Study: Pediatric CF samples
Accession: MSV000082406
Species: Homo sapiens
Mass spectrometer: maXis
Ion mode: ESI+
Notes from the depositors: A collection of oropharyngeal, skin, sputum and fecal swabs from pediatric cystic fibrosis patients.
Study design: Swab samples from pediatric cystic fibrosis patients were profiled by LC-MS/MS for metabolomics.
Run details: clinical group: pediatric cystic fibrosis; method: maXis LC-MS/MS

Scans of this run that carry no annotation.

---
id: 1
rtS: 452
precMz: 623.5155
mzs: [319.2207,320.2211,321.2308,323.2514,324.2545,337.1024,341.2510,342.2506,359.2618,360.2660,361.2620,619.4395,620.4410,621.4436,623.5090]
intensities: [4,4,3,52,19,5,5,2,22,8,4,8,100,58,6]

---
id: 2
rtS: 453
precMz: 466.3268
mzs: [89.0665,91.0484,107.0597,117.0878,133.0846,149.0453,152.9900,161.0443,163.0679,165.0844,171.1104,187.1026,216.1781,233.0650,237.0029,256.1101,294.3123,295.3160,312.3257,313.3297,353.1895,392.2918,394.2988,399.2816,405.3533,448.3134,464.3095,464.3965]
intensities: [3,3,2,3,8,3,2,3,4,7,3,3,3,3,3,3,100,14,15,8,4,4,3,3,2,6,4,3]

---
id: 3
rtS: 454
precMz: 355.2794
mzs: [77.0041,105.0300,131.0628,146.1010,154.0672,163.0674,167.0171,179.0885,182.0676,193.1550,237.1155,245.1360,246.1086,259.0357,277.1449,281.0638,317.1973,321.2018,331.2227,334.2489,339.2226,339.2606,339.3105,344.2018,353.2601,355.2803]
intensities: [6,15,11,5,5,8,5,8,7,4,5,6,4,5,5,4,7,5,5,9,36,5,4,9,10,100]

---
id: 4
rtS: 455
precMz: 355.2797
mzs: [105.0619,107.0812,109.0963,137.0173,164.9064,165.0515,167.0627,191.0719,192.0803,215.0165,219.1098,223.0775,243.1353,305.2450,322.2216,327.1234,339.2231,340.2153,355.2796]
intensities: [5,7,7,7,7,6,6,10,5,8,10,8,5,6,8,7,25,12,100]

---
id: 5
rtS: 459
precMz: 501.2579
mzs: [149.0578,158.9764,215.0415,271.0680,280.2745,289.0767,297.0478,298.1290,315.0599,319.1352,327.1333,333.0629,343.1233,344.1273,345.1404,371.1204,372.1211,389.1323,399.1854,401.2047,402.2026,427.1860,443.3309,445.1927,446.1980,499.2864,499.3618,501.2565]
intensities: [2,3,16,3,1,3,2,2,3,2,6,2,7,3,5,17,4,5,15,11,2,15,2,32,11,2,3,100]

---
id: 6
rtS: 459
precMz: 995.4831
mzs: [85.0955,103.0339,129.0507,135.1222,157.1043,183.0993,201.1193,373.1821,385.2728,399.3011,490.2451,498.2496,501.2554,502.2532,515.2392,515.3615,517.2216,573.3035,679.5334,902.4490,973.5132,974.5132,975.4916,977.5321,991.5333,992.5336,993.5407,995.4814]
intensities: [1,1,1,1,1,1,1,1,1,1,1,1,5,1,1,2,1,1,1,1,1,3,3,1,2,2,1,100]

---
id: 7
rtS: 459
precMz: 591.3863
mzs: [149.0211,149.1205,182.0820,193.1138,247.2036,265.1420,277.1021,281.2321,292.0774,309.1049,311.2537,355.2820,362.7256,365.1231,383.1646,393.3456,394.3571,409.3430,410.3424,411.3538,427.3486,445.1832,486.4161,531.3885,532.4321,547.3580,589.3925,591.3866]
intensities: [3,3,3,3,3,3,3,3,3,3,3,3,3,3,3,3,4,3,4,6,3,3,2,7,3,4,77,100]

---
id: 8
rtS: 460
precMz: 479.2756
mzs: [85.0975,89.0557,113.1282,133.0819,136.9965,147.0175,155.0115,163.0113,165.0916,172.9972,175.0152,177.1102,191.0078,193.0627,195.1206,200.9923,219.0029,220.0049,227.2330,237.0128,239.1462,271.2636,275.0651,283.1709,293.0773,349.1404,465.3810,477.3214]
intensities: [2,11,2,24,35,6,4,3,2,3,3,14,26,4,4,14,100,6,2,8,5,3,3,15,5,3,5,2]

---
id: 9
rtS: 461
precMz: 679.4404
mzs: [337.1031,338.1049,339.1068,365.1334,366.1380,367.1409,677.4739,679.4397]
intensities: [54,12,3,100,19,4,9,52]

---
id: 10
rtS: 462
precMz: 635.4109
mzs: [121.0582,133.1199,145.0790,149.0538,157.0975,191.1026,195.1221,213.0786,267.1588,269.1369,303.2143,315.1277,325.1967,325.3272,337.1011,338.1083,339.2028,355.2145,357.2405,373.1958,454.3603,607.2252,633.4521,635.4115]
intensities: [3,2,5,4,3,2,3,2,2,2,5,3,79,3,89,9,3,5,4,2,2,2,26,100]

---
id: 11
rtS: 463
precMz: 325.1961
mzs: [107.0435,131.0215,135.1125,153.0828,160.9895,164.1125,165.0022,180.0056,184.2036,185.0970,186.2195,187.0418,187.2217,197.0434,215.0233,233.0246,253.1432,261.0929,269.1332,275.0293,279.1374,295.0453,301.2000,309.2161,323.2914,325.1938]
intensities: [9,6,5,7,15,8,7,5,17,6,100,5,37,8,6,6,5,6,20,6,5,7,4,6,4,80]

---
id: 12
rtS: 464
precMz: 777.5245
mzs: [180.9839,315.0936,355.2796,356.2827,357.2827,389.1657,423.2486,424.2588,445.2309,446.2329,447.2408,479.2607]
intensities: [3,3,95,19,4,5,3,2,100,17,3,2]

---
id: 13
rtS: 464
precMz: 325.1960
mzs: [107.0457,109.0444,109.1020,110.9686,131.0786,149.0441,151.1066,152.9990,165.0084,171.0485,177.9633,183.0462,184.2005,186.0485,186.2178,187.2219,199.1303,203.0406,218.0345,219.1691,230.0452,240.1293,261.0651,265.0470,265.8581,269.1356,283.0675,325.1949]
intensities: [30,5,5,9,6,4,5,5,12,4,4,4,20,5,79,33,5,5,4,5,6,5,5,4,5,6,4,100]

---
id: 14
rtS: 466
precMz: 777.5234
mzs: [355.2798,356.2825,357.2878,389.1674,424.2517,445.2303,446.2327,447.2358]
intensities: [91,19,2,5,3,100,20,3]

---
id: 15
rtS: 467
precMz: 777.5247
mzs: [355.2795,356.2841,357.2908,389.1680,445.2310,446.2346,447.2357]
intensities: [81,16,2,4,100,23,3]

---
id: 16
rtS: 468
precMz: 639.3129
mzs: [325.1960,326.1986,337.1024,338.1062]
intensities: [100,12,79,14]

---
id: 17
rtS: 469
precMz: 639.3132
mzs: [325.1967,326.1989,327.2042,337.1027,338.1050,339.1058,637.4113]
intensities: [100,16,3,81,20,3,2]

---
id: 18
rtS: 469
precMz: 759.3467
mzs: [133.0832,177.1079,184.0702,315.0957,389.1710,445.2309,446.2361,447.2325]
intensities: [5,2,31,3,4,100,25,3]

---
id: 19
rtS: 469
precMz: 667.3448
mzs: [89.0563,133.0855,217.0805,233.0741,255.2264,311.2519,325.1975,326.1987,327.2077,337.1010,355.2799,356.2839,365.1353,366.1403,367.1350,601.3984,663.4642,664.4647,665.1949,665.4707]
intensities: [2,3,2,2,3,7,61,14,4,4,46,7,100,21,4,3,18,43,2,14]

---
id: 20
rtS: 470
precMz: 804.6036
mzs: [89.0544,131.0712,133.0874,134.0862,141.1605,177.1071,184.0691,195.0983,197.2233,198.2215,221.1377,253.1403,265.1664,283.1714,325.1984,344.2211,355.2795,375.2231,445.2303,446.2370,455.1060,471.0562,482.2620,489.2554,493.2336,503.2381,787.5671,804.6035]
intensities: [19,10,21,18,10,76,29,11,40,13,21,11,17,12,13,12,24,12,25,32,14,12,10,12,17,31,13,100]

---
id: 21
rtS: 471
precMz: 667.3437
mzs: [147.0733,233.0713,255.2266,311.2521,325.1963,326.1985,327.2072,337.1058,355.2805,356.2805,365.1350,366.1360,367.1412,486.4105,487.4147,663.4623,664.4664,665.1957,665.4678]
intensities: [2,2,4,9,63,9,3,2,46,9,100,26,3,8,3,5,15,2,5]

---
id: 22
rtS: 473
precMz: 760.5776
mzs: [124.9950,133.0817,141.1611,155.1754,161.1177,175.0911,177.1095,184.0703,185.0748,197.2225,219.1211,221.1386,227.1236,239.1422,247.2101,257.0666,285.2748,329.2957,355.2776,445.2319,446.2308,447.2429,457.2360,524.4319,547.3386,743.5539,758.5682,760.5778]
intensities: [3,22,5,2,2,3,19,100,7,4,2,3,2,3,2,2,3,2,2,50,12,2,2,2,4,7,7,14]

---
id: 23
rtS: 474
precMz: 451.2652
mzs: [93.0686,103.0330,105.0297,117.0598,118.0565,119.0829,133.0913,149.0580,150.0626,151.1199,165.1344,169.0977,171.1093,181.0715,185.1252,189.1284,207.0532,207.1177,208.0730,227.1944,292.1849,299.1763,303.2294,351.3493,395.2009,411.1879,435.3763,451.2647]
intensities: [4,6,8,4,6,10,6,21,5,5,7,5,5,6,4,6,5,6,7,16,5,5,4,9,13,5,5,100]

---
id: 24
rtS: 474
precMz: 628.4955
mzs: [105.0325,105.0664,133.0825,141.1586,149.0557,150.0592,159.1136,163.0662,165.0860,177.1075,261.1060,311.2491,312.2610,325.1983,326.1992,337.1032,338.1067,381.3505,395.3696,396.3683,399.3566,409.1271,409.3352,413.3796,414.3735,499.1837,507.1995,611.4647]
intensities: [9,9,30,8,26,7,9,7,7,18,35,24,14,100,11,100,38,11,22,8,9,29,8,31,9,9,23,11]

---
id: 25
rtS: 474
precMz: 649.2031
mzs: [105.0280,149.0561,150.0607,337.1021,338.1072,365.1350,527.1660,528.1663,647.4150,649.2046]
intensities: [2,10,3,100,13,2,11,4,5,19]

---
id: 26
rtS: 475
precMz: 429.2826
mzs: [97.0870,107.0833,123.0746,123.1141,125.0577,133.0552,135.0752,135.1191,137.0544,149.1296,151.0706,163.1332,179.0664,180.0677,180.0979,187.1423,192.1802,195.0605,197.0778,207.0620,213.0695,225.0727,233.1094,239.1735,254.1982,311.2968,394.3582,413.3646]
intensities: [4,3,4,3,11,3,3,3,5,6,17,3,100,11,3,5,3,5,17,24,4,10,3,4,3,5,3,3]

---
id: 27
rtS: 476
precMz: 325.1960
mzs: [105.0294,105.0681,176.0207,177.9758,183.8443,184.2022,185.2034,186.2191,187.2223,188.2214,214.2446,221.1286,245.2295,257.1747,269.1301,303.1010]
intensities: [5,5,6,5,5,10,6,100,19,3,3,4,3,5,4,5]

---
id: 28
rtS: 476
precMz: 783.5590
mzs: [184.0704,185.0713,355.2783,356.2815,357.2817,451.2646,452.2653]
intensities: [37,3,100,24,3,29,9]

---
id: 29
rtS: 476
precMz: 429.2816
mzs: [85.0218,95.0791,109.1020,121.0610,125.0583,133.0664,145.0923,151.0715,161.0565,171.0423,173.1322,179.0665,180.0684,195.0962,197.0775,207.0611,208.0678,209.0626,219.1359,225.0695,225.1626,274.1839,275.1885,311.2897,388.2452,393.2216,397.2937,413.3255]
intensities: [7,13,5,5,20,4,4,11,6,4,6,100,10,7,10,42,8,4,5,5,6,5,4,13,4,6,4,4]

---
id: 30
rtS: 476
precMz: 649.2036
mzs: [149.0558,337.1017,338.1059,365.1342,527.1652,647.4105,649.2028]
intensities: [10,100,13,3,3,2,57]

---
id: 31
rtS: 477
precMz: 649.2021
mzs: [105.0295,149.0561,337.1018,338.1052,365.1327,527.1644,528.1710,649.2017]
intensities: [4,24,100,17,4,6,2,91]

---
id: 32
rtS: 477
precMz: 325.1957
mzs: [96.0842,107.0778,121.0267,184.2039,186.2168,187.2202,253.1552,259.1597,269.1313,325.1947]
intensities: [4,4,5,22,100,14,5,4,4,7]

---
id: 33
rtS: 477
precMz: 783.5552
mzs: [90.0634,133.0824,146.9764,177.1184,184.0695,185.0709,186.0771,209.1097,215.0178,271.0787,272.0819,281.1315,311.2543,337.1027,355.2801,356.2821,357.2896,445.2224,451.2661,452.2828,466.2490,471.3094,493.2392,497.2697,498.2708,597.4640,780.5599,781.5173]
intensities: [2,2,3,3,100,5,3,2,2,4,3,3,3,2,45,15,3,3,17,2,3,3,2,42,10,3,3,2]

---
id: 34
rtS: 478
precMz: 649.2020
mzs: [149.0551,163.0734,311.2506,337.1031,338.1060,365.1346,649.2023]
intensities: [8,2,2,100,13,8,42]

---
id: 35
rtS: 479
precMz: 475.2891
mzs: [89.0447,97.0266,105.0267,105.0711,113.0201,123.0041,135.1138,141.0152,142.0161,150.9988,159.0263,161.0310,163.1449,169.0094,170.0116,175.1505,181.0827,187.0196,188.0281,197.0081,197.0757,211.1381,215.0167,216.0161,225.0738,282.2274,289.6916,417.2826]
intensities: [3,3,3,3,19,58,3,96,6,11,68,5,4,75,4,4,4,100,7,12,6,4,16,4,6,3,3,3]

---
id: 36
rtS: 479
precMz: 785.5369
mzs: [184.0695,185.0717,337.1075,355.2773,445.2388,451.2665,497.2699,498.2735,499.2741]
intensities: [54,4,2,4,4,3,100,26,4]

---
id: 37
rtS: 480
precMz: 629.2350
mzs: [105.0307,133.0821,155.1747,163.0738,177.1090,189.0131,221.1368,261.1071,262.1125,287.0881,311.2523,312.2534,325.1973,326.2033,337.1033,338.1035,385.1568,395.3658,409.1249,410.1273,411.3604,415.2567,429.3772,430.3831,507.1981,508.1951,611.4785,629.2341]
intensities: [2,10,2,5,10,2,2,40,5,2,2,2,5,2,15,9,2,2,39,13,2,2,2,2,14,3,2,100]

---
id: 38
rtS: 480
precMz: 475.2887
mzs: [93.0632,97.0202,107.0805,123.0039,141.0141,142.0186,143.0844,147.1065,149.0899,150.0962,152.0154,159.0251,160.0277,163.0692,163.1078,169.0087,170.0135,179.0628,187.0210,197.0014,215.0151,225.0704,233.0238,247.2036,267.1501,283.1539,428.0786,473.3211]
intensities: [5,8,7,34,100,11,5,5,5,5,5,29,6,7,5,79,7,5,71,16,15,9,5,5,7,6,5,13]

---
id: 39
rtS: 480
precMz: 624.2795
mzs: [105.0282,105.0658,133.0826,150.0577,163.0717,164.0756,173.1296,177.1093,213.0450,221.1103,311.2510,312.2562,325.1951,337.1028,338.1055,339.1119,395.3618,411.3601,427.1894,429.3766,563.2847,565.2628]
intensities: [18,2,7,2,100,16,3,5,3,3,16,4,7,84,20,2,2,3,2,6,3,3]

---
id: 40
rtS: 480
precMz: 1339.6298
mzs: [81.0284,263.1585,273.1589,345.1465,376.2798,573.3119,615.4493,616.4101,616.4363,663.3212,695.0452,698.6342,699.3448,751.3594,790.0874,873.1097,1018.6064,1053.8308,1094.3187,1130.5154,1159.1807,1169.4983,1313.7325,1318.6420,1320.6593,1335.6897,1336.6804,1339.6261]
intensities: [3,3,4,3,3,4,3,6,6,3,4,3,4,4,3,5,3,3,3,3,3,4,3,4,3,5,7,100]

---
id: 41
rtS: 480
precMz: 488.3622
mzs: [107.0829,121.0618,125.0168,141.0096,143.1120,159.0243,163.0691,165.0760,167.0631,187.0201,189.1584,209.1147,241.0513,243.0668,247.2107,248.2111,258.0658,281.1282,287.1566,291.2288,315.1727,361.1524,372.1692,377.2017,404.3105,405.1884,485.3478,488.3656]
intensities: [8,19,5,6,7,9,10,10,5,9,5,7,6,6,5,7,6,7,5,14,8,6,5,5,5,7,10,100]

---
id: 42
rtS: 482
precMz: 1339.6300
mzs: [226.1314,281.1498,317.2021,325.1975,555.9606,615.4244,700.4120,709.8380,719.5189,743.1237,745.3300,745.8655,746.4703,747.3949,747.5984,758.5710,820.5239,874.5261,901.7275,910.0878,914.4490,996.1308,1002.1216,1045.0380,1051.0072,1051.4691,1208.5354,1339.6267]
intensities: [10,8,8,7,9,8,7,6,8,8,7,8,7,10,7,7,7,7,11,8,7,8,7,6,7,9,11,100]

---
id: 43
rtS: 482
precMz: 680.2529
mzs: [337.1022,338.1097,365.1338,366.1372,367.1401,615.4211,677.4808]
intensities: [49,7,100,23,4,3,4]

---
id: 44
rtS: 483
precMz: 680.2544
mzs: [337.1017,338.1050,365.1340,366.1377,367.1371,677.4799,678.4862]
intensities: [44,8,100,22,2,9,4]

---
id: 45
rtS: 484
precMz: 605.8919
mzs: [111.1109,117.0899,129.0482,133.0801,149.0162,149.0602,163.0724,165.0873,177.1109,191.0659,257.0782,261.1069,265.1653,337.0982,365.1337,366.1356,395.3669,477.2059,499.1931,516.8119,591.3464,593.8494,595.3971,597.3715,597.8799,598.7872,602.4467,603.4286]
intensities: [9,10,9,18,10,11,100,17,13,11,11,51,9,19,98,25,10,18,8,9,9,9,16,18,19,17,9,23]

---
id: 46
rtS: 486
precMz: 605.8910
mzs: [89.0572,117.0872,133.0807,163.0698,164.0747,175.1279,177.1088,197.1198,213.0436,261.1072,265.1586,289.2048,295.1709,311.2492,337.0979,350.1794,365.1376,366.1402,395.3627,477.1963,499.1973,516.3016,521.2383,528.7903,543.2256,594.8893,597.3801,603.4162]
intensities: [21,14,14,21,20,12,15,9,14,46,10,9,13,11,12,9,100,23,10,14,13,11,11,9,9,11,18,17]

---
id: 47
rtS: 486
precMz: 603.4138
mzs: [83.0807,105.0295,123.0469,131.0454,133.0855,141.1617,163.0725,164.0597,213.0499,219.1213,228.2381,233.0733,261.1051,262.1137,311.2490,337.1005,353.2087,365.1336,366.1355,389.1786,428.1673,477.1991,516.3146,565.2434,586.4114,597.3887,598.3959,601.4108]
intensities: [13,14,11,9,22,9,23,13,11,10,11,15,39,16,17,14,17,100,45,13,10,9,10,11,21,15,10,41]

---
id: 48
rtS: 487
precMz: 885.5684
mzs: [127.1095,131.0636,133.1320,147.0443,149.0912,164.0070,179.1025,222.8719,327.1898,333.1328,343.1020,371.2758,396.3752,397.2186,401.2655,443.0875,449.0038,500.3714,540.9423,567.3174,572.2974,623.3193,864.5662,864.6162,865.5837,883.4181,883.6281,885.5638]
intensities: [3,5,3,3,5,3,3,4,5,3,3,3,3,5,4,3,3,4,4,3,4,4,4,5,9,4,4,100]

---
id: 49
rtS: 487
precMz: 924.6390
mzs: [85.0956,141.1600,149.0566,229.2109,273.2398,337.1028,337.2664,441.2580,451.2702,495.2513,499.3764,907.6033,908.6136,909.6102,922.0092,923.0153]
intensities: [4,2,3,3,4,3,2,3,7,4,9,14,7,2,100,20]

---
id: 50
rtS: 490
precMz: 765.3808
mzs: [337.1016,338.1104,339.1139,451.2643,452.2686,453.2682]
intensities: [35,6,2,100,28,3]

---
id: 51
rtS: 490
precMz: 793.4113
mzs: [124.9949,155.0993,163.0704,177.1044,184.0691,221.1340,229.2151,243.0976,273.2454,275.0901,337.1065,365.1338,366.1374,367.1412,369.2945,451.2637,452.2636,453.2696,477.2418,493.2690,495.2554,591.3431,605.5569,775.5372,776.5348,790.5132,791.4448,791.5090]
intensities: [3,2,4,3,10,3,3,3,3,3,4,61,13,2,9,100,31,3,3,2,3,3,3,15,6,5,3,3]
